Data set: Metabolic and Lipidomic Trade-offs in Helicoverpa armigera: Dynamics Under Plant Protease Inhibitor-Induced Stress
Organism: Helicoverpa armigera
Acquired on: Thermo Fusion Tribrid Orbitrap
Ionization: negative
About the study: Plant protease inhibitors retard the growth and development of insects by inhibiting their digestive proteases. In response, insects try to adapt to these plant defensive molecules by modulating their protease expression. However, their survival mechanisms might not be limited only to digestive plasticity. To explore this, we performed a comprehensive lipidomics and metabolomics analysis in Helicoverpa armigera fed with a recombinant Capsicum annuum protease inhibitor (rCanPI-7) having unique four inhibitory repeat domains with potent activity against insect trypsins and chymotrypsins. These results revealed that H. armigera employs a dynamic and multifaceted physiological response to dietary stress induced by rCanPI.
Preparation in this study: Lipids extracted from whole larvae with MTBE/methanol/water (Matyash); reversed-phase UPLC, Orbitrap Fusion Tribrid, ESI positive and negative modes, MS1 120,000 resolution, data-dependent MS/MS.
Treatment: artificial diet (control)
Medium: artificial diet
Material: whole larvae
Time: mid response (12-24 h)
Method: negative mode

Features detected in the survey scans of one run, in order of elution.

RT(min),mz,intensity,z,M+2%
6.44,306.9191,9.0e4,-,-
6.44,567.2614,4.4e4,1,-
6.44,415.2856,1.7e4,-,-
6.44,589.2434,9.8e3,-,-
6.47,858.5509,8.6e4,-,-
6.47,500.8527,2.9e4,-,-
6.47,1009.5900,2.9e4,1,24
6.47,635.4170,2.5e4,1,-
6.47,605.8883,2.0e4,-,-
6.47,499.2955,1.7e4,-,-
6.47,502.8496,1.7e4,-,-
6.47,499.2522,1.6e4,-,-
6.47,657.2309,1.5e4,-,-
6.47,507.8759,1.5e4,-,-
6.47,635.2490,1.3e4,-,-
6.47,1123.5663,1.3e4,1,-
6.47,298.8873,1.2e4,-,-
6.47,428.9616,1.2e4,-,-
6.47,506.8614,1.0e4,-,-
6.47,784.8287,9.8e3,-,-
6.47,499.2920,9.6e3,-,-
6.50,483.2788,7.3e4,1,-
6.50,428.3171,3.7e4,1,-
6.50,475.3391,2.8e4,1,-
6.50,587.3599,1.5e4,-,-
6.50,808.8346,1.2e4,-,-
6.50,438.8742,9.5e3,-,-
6.53,792.8605,3.7e4,-,-
6.53,568.8405,2.5e4,-,-
6.53,704.8158,1.7e4,-,-
6.53,434.8623,1.6e4,-,-
6.53,668.8413,1.0e4,-,-
6.53,528.8528,9.3e3,-,-
6.56,646.8568,7.4e4,1,-
6.56,859.5543,4.3e4,-,-
6.56,718.8561,3.7e4,-,-
6.56,572.8522,3.3e4,-,-
6.56,594.8432,2.0e4,-,-
6.56,708.8274,1.8e4,-,-
6.56,638.8247,1.6e4,-,-
6.56,265.9507,1.3e4,-,-
6.56,367.9066,1.3e4,-,-
6.56,644.8519,1.1e4,-,-
6.56,642.8370,9.6e3,-,-
6.56,786.4934,9.4e3,-,-
6.59,669.2812,6.1e4,1,-
6.59,368.3171,3.1e4,1,-
6.59,874.5456,3.1e4,1,-
6.59,469.9130,2.9e4,-,-
6.59,537.9006,2.8e4,-,-
6.59,786.8436,2.2e4,-,-
6.59,850.8191,1.6e4,-,-
6.59,655.3615,1.5e4,-,-
6.59,697.4542,1.5e4,-,-
6.59,496.9494,1.2e4,-,-
6.59,673.8760,1.2e4,-,-
6.59,776.8150,1.1e4,-,-
6.59,699.3569,9.9e3,-,-
6.59,734.8295,9.8e3,-,-
6.62,604.3642,5.6e4,1,-
6.62,714.8443,4.6e4,-,-
6.62,541.3683,3.6e4,1,-
6.62,640.8397,2.3e4,-,-
6.62,657.8890,2.0e4,1,-
6.62,296.8903,1.8e4,-,-
6.62,362.2832,1.6e4,-,-
6.62,772.8031,1.3e4,-,-
6.62,590.9025,1.2e4,-,-
6.65,401.9255,2.5e4,-,-
6.65,636.8282,2.5e4,-,-
6.65,574.8489,1.2e4,-,-
6.65,372.3121,1.1e4,-,-
6.65,435.8940,1.0e4,-,-
6.65,928.8351,9.9e3,-,-
6.65,595.8591,9.6e3,-,-
6.68,782.8318,2.9e4,-,-
6.68,648.8533,2.2e4,-,-
6.68,364.8777,1.7e4,-,-
6.68,570.8372,1.7e4,-,-
6.68,532.8662,1.5e4,-,-
6.68,716.8411,1.5e4,-,-
6.68,706.8121,1.2e4,-,-
6.68,527.8714,1.2e4,-,-
6.68,725.8764,1.1e4,1,-
6.68,730.8165,9.7e3,-,-
6.71,721.5383,7.4e4,1,-
6.71,368.8896,2.5e4,-,-
6.71,432.8653,2.3e4,-,-
6.71,860.8478,2.2e4,-,-
6.71,849.5851,2.0e4,1,-
6.71,662.8296,1.4e4,-,-
6.71,854.8308,1.4e4,-,-
6.71,994.5244,1.0e4,-,-
6.71,567.3691,1.0e4,-,-
6.74,596.3937,5.0e4,1,-
6.74,699.4957,1.3e4,1,-
6.74,926.5385,9.8e3,-,-
6.77,669.2673,9.0e4,1,-
6.77,737.2548,6.3e4,1,-
6.77,805.2423,4.5e4,1,-
